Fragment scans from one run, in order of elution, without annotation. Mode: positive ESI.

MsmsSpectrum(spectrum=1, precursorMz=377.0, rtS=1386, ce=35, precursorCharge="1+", peak_list=[(309.0,100),(308.0,30),(215.2,2)])

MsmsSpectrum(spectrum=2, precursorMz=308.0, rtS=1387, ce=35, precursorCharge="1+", peak_list=[(280.0,100),(266.0,53),(245.1,13),(244.0,88),(238.1,3),(223.1,2),(216.1,2),(209.1,9),(208.1,8),(202.1,29),(180.1,3),(175.0,9)])

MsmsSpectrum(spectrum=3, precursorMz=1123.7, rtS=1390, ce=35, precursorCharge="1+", peak_list=[(1105.7,24),(1095.6,3),(1066.6,3),(1065.6,100),(1037.6,4),(994.6,8),(863.5,2)])

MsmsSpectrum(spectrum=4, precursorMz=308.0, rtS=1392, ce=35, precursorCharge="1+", peak_list=[(280.0,100),(266.0,52),(245.1,14),(244.0,88),(238.0,3),(223.0,2),(216.1,2),(209.1,9),(208.1,8),(202.0,27),(180.1,3),(175.0,8)])

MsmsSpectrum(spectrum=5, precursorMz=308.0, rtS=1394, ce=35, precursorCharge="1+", peak_list=[(280.0,100),(266.0,51),(245.1,12),(244.1,90),(238.0,3),(223.1,2),(216.0,3),(209.2,8),(208.1,7),(202.0,29),(180.1,3),(175.0,8)])

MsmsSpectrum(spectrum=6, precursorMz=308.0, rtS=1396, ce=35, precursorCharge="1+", peak_list=[(280.0,100),(265.9,54),(245.1,12),(244.0,89),(238.1,3),(223.1,2),(216.1,3),(209.2,9),(208.1,8),(202.0,29),(180.0,4),(175.0,10)])

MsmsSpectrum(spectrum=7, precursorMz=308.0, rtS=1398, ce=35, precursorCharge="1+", peak_list=[(280.0,100),(266.0,53),(245.1,13),(244.1,91),(238.0,3),(216.0,2),(209.1,9),(208.1,8),(202.1,29),(180.1,4),(175.0,9)])

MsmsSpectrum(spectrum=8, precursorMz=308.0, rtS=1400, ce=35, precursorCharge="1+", peak_list=[(280.0,100),(265.9,53),(245.1,12),(244.1,91),(238.0,3),(223.1,2),(216.1,3),(209.2,9),(208.1,8),(202.1,29),(180.1,3),(175.0,9)])

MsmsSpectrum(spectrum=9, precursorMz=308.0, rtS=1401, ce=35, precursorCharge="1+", peak_list=[(280.1,100),(265.9,57),(245.1,11),(244.0,92),(237.9,3),(216.2,3),(209.1,10),(208.1,8),(202.0,30),(180.2,4),(175.0,8)])

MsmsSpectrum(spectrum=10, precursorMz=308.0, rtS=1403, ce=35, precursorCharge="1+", peak_list=[(280.0,100),(265.9,53),(245.1,12),(244.1,88),(238.1,3),(223.0,2),(216.1,3),(209.2,9),(208.1,8),(202.0,28),(180.0,3),(175.0,9)])

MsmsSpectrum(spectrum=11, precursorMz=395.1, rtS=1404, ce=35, peak_list=[(380.1,2),(365.2,53),(364.1,83),(363.4,8),(335.2,4),(334.0,3),(233.2,100),(232.3,17),(185.1,57)])

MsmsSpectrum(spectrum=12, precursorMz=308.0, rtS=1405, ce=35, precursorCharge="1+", peak_list=[(280.0,100),(266.0,52),(245.1,12),(244.1,89),(238.1,4),(223.0,2),(209.1,9),(208.1,8),(202.0,30),(180.1,3),(175.0,8)])

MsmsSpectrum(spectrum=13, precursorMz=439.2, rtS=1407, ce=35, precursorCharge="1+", peak_list=[(424.1,38),(421.2,21),(409.2,26),(408.2,47),(393.0,6),(371.1,22),(319.2,7),(277.1,81),(259.1,100),(245.1,3),(203.1,43),(202.1,18),(201.1,18),(185.2,9)])

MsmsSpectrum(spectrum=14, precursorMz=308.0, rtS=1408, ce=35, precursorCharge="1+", peak_list=[(280.0,100),(266.0,53),(245.0,13),(244.0,88),(238.1,3),(223.1,2),(216.1,2),(209.2,10),(208.1,8),(202.0,28),(180.1,3),(175.1,8)])

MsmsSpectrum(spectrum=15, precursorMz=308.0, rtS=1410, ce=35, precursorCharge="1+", peak_list=[(280.0,100),(266.0,55),(245.1,12),(244.1,86),(238.1,3),(216.1,2),(209.2,9),(208.1,7),(202.0,28),(180.1,3),(175.1,9)])

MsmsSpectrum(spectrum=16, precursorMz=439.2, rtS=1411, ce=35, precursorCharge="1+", peak_list=[(424.3,36),(421.1,25),(409.3,22),(408.2,34),(393.1,4),(371.2,7),(319.2,6),(277.2,83),(259.1,100),(245.2,3),(203.1,39),(202.1,17),(201.0,17),(185.2,7)])

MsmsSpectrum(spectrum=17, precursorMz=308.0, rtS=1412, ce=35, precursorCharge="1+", peak_list=[(280.0,100),(266.0,52),(245.1,13),(244.0,87),(238.1,4),(223.0,2),(209.2,8),(208.0,6),(202.0,28),(180.2,4),(175.1,8)])

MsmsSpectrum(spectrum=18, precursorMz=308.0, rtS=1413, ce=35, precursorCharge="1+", peak_list=[(280.1,100),(266.0,55),(245.1,12),(244.1,92),(238.1,3),(223.0,2),(216.0,3),(209.1,10),(208.1,7),(202.0,30),(180.2,4),(175.1,8)])

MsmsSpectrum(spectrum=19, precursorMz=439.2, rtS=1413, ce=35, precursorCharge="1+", peak_list=[(424.2,35),(421.2,25),(409.3,21),(408.1,41),(393.0,6),(371.0,8),(319.1,10),(277.1,75),(259.2,100),(243.2,3),(203.2,40),(202.0,16),(201.1,19),(185.1,8)])

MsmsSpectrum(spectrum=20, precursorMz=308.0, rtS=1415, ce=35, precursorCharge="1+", peak_list=[(280.0,100),(266.0,52),(245.1,13),(244.1,86),(238.0,3),(223.0,2),(209.1,9),(208.1,8),(202.0,28),(180.1,4),(175.0,9)])

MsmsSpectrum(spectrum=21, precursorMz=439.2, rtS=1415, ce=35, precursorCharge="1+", peak_list=[(424.1,36),(421.2,33),(409.2,25),(408.2,33),(407.5,6),(393.2,9),(371.0,7),(319.2,9),(277.1,92),(259.1,100),(203.1,37),(202.0,18),(201.1,16),(185.1,9)])

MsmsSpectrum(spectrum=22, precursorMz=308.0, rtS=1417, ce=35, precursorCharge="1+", peak_list=[(280.0,100),(266.0,51),(245.1,13),(244.1,89),(238.0,3),(223.0,3),(216.1,2),(209.2,9),(208.1,7),(202.0,30),(180.2,3),(175.0,9)])

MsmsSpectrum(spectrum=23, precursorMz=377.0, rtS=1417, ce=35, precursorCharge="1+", peak_list=[(309.0,100),(308.0,30)])

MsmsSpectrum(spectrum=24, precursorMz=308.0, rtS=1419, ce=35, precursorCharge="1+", peak_list=[(280.0,100),(266.0,51),(245.1,11),(244.1,86),(238.1,3),(222.9,2),(209.1,9),(208.0,8),(202.0,28),(180.1,2),(175.0,9)])

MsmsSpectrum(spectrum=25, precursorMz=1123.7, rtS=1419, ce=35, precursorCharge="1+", peak_list=[(1105.7,24),(1095.8,3),(1066.6,3),(1065.6,100),(1037.6,4),(994.6,8),(863.5,3)])

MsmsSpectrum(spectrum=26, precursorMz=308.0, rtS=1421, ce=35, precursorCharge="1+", peak_list=[(280.0,100),(265.9,54),(245.1,13),(244.1,89),(238.1,3),(223.1,3),(216.1,3),(209.1,9),(208.1,8),(202.0,30),(180.1,4),(175.0,9)])

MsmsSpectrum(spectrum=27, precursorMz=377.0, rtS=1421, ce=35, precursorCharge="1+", peak_list=[(309.0,100),(308.0,31)])

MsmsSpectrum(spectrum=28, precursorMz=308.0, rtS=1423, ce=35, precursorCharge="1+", peak_list=[(280.0,100),(265.9,52),(245.2,13),(244.1,86),(238.1,3),(216.1,2),(209.2,9),(208.1,8),(202.0,29),(180.1,3),(175.0,10)])

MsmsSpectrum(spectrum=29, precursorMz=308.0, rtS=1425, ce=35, peak_list=[(280.0,100),(266.0,51),(245.1,12),(244.1,90),(238.1,2),(209.1,9),(208.1,7),(202.1,28),(180.1,3),(175.0,8)])

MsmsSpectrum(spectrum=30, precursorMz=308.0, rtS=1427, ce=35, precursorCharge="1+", peak_list=[(280.1,100),(266.0,58),(245.1,12),(244.0,90),(238.0,3),(223.1,2),(216.1,2),(209.2,9),(208.1,7),(202.1,30),(180.1,3),(175.0,8)])

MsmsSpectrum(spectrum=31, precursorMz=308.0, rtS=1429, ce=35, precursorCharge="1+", peak_list=[(280.1,100),(265.9,53),(245.1,12),(244.1,81),(238.0,3),(216.1,2),(209.2,8),(208.1,7),(202.0,28),(180.1,4),(175.0,7)])

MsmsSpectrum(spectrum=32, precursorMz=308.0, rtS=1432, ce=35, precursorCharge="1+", peak_list=[(280.0,100),(265.9,54),(245.1,12),(244.1,86),(238.0,3),(222.9,2),(216.0,2),(209.1,8),(208.1,7),(202.1,26),(180.1,3),(175.0,8)])

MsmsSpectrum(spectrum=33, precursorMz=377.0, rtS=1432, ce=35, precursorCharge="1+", peak_list=[(309.0,100),(308.0,32)])

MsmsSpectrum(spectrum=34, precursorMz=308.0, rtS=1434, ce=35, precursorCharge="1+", peak_list=[(280.0,100),(265.9,53),(245.1,12),(244.1,88),(238.0,3),(216.1,2),(209.1,10),(208.1,7),(202.0,29),(180.2,3),(175.0,8)])

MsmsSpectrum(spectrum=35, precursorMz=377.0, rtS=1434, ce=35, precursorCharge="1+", peak_list=[(309.0,100),(308.0,30)])

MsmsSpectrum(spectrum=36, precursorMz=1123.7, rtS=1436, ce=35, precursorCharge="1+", peak_list=[(1105.6,25),(1095.7,3),(1066.6,3),(1065.6,100),(1037.7,4),(994.6,7),(863.5,2)])

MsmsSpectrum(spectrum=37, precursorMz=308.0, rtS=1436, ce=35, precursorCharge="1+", peak_list=[(280.0,100),(265.9,52),(245.1,12),(244.1,87),(238.0,3),(223.1,2),(209.1,9),(208.1,7),(202.1,29),(180.0,3),(175.1,9)])

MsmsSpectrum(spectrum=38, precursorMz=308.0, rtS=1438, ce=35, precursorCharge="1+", peak_list=[(280.0,100),(266.0,50),(245.1,14),(244.1,87),(238.0,3),(216.1,2),(209.1,9),(208.1,7),(202.1,28),(180.1,3),(175.0,9)])

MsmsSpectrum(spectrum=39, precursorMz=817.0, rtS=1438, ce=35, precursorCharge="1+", peak_list=[(619.1,9),(536.0,9),(533.9,19),(459.7,7),(457.6,15),(442.0,56),(441.0,17),(440.0,100),(439.2,13),(438.0,28),(348.0,7),(345.9,17),(344.0,10),(242.1,7)])

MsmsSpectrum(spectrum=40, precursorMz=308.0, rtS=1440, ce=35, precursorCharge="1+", peak_list=[(280.1,100),(266.0,55),(245.1,12),(244.1,95),(238.0,2),(223.0,2),(216.1,3),(209.1,8),(208.1,7),(202.0,28),(180.0,3),(175.0,9)])

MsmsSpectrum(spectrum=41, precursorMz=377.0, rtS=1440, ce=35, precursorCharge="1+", peak_list=[(309.0,100),(308.0,30)])

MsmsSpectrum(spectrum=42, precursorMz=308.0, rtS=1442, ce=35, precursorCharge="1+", peak_list=[(280.1,100),(265.9,52),(245.1,12),(244.0,87),(238.0,3),(209.1,9),(208.1,7),(202.0,31),(180.1,3),(175.0,8)])

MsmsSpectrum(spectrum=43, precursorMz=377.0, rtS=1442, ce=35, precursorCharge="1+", peak_list=[(309.0,100),(308.0,29)])

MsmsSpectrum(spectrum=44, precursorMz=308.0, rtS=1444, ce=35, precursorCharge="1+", peak_list=[(280.0,100),(266.0,52),(245.1,13),(244.1,89),(238.0,3),(222.9,2),(209.2,9),(208.1,8),(202.0,29),(180.2,4),(175.0,9)])

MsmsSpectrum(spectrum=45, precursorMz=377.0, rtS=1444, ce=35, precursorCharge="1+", peak_list=[(359.2,3),(309.0,100),(308.0,30),(215.2,3)])

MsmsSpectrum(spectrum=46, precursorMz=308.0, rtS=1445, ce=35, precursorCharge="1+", peak_list=[(280.0,100),(265.9,53),(245.1,12),(244.0,88),(238.0,4),(223.0,2),(216.1,2),(209.2,10),(208.1,7),(202.1,29),(180.1,4),(175.0,9)])

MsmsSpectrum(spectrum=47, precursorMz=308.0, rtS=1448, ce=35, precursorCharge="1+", peak_list=[(280.0,100),(266.0,50),(245.1,12),(244.1,89),(238.0,3),(223.0,3),(216.1,2),(209.1,9),(208.1,7),(202.0,29),(180.2,3),(175.1,8)])

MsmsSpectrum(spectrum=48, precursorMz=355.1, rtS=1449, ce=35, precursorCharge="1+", peak_list=[(163.0,100),(145.1,3)])

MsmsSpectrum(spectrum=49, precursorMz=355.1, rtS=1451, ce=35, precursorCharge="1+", peak_list=[(163.1,100),(145.1,3)])

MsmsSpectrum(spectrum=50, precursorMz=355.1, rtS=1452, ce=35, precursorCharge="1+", peak_list=[(163.1,100),(145.1,3)])

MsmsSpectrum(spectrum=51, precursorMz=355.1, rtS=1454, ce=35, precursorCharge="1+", peak_list=[(163.1,100),(145.0,4)])

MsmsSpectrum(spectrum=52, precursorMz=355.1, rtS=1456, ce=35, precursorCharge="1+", peak_list=[(163.0,100),(145.1,4)])

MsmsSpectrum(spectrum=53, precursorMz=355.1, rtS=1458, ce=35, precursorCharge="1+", peak_list=[(163.1,100),(145.1,4)])

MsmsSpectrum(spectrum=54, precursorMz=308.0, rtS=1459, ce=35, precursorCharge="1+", peak_list=[(280.0,100),(266.0,54),(245.1,12),(244.1,82),(238.0,3),(216.1,2),(209.1,9),(208.1,8),(202.0,28),(180.1,3),(175.0,8)])

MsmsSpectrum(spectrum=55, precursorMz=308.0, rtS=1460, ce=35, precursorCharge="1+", peak_list=[(280.0,100),(266.0,52),(245.1,13),(244.1,90),(238.0,3),(223.0,2),(216.1,3),(209.2,9),(208.1,7),(202.1,29),(180.2,3),(175.0,9)])

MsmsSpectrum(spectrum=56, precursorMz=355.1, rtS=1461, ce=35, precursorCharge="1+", peak_list=[(163.0,100),(145.1,4)])

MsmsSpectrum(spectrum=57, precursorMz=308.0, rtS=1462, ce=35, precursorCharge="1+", peak_list=[(280.0,100),(266.0,53),(245.0,14),(244.0,88),(238.0,3),(223.0,2),(216.1,2),(209.1,9),(208.1,8),(202.1,28),(180.2,4),(175.0,9)])

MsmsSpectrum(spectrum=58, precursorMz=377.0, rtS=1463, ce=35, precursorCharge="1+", peak_list=[(359.1,6),(309.0,100),(308.0,31),(215.2,5)])

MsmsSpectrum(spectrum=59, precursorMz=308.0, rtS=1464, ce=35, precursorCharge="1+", peak_list=[(280.0,100),(265.9,54),(245.1,12),(244.1,89),(238.1,3),(216.0,3),(209.2,9),(208.1,7),(202.0,30),(180.2,3),(175.0,9)])

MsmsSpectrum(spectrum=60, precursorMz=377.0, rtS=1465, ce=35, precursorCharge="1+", peak_list=[(359.1,4),(309.1,100),(308.0,30),(215.1,4)])

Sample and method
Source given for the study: Hevea brasiliensis
Mass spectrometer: LTQ-FT (Thermo Fisher Scientific)
This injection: isolate: KDRI2022_MSR1_SSP002; tissue: leaf; organism: Hevea brasiliensis
Project: Hevea brasiliensis leaf metabolite analysis
Accession: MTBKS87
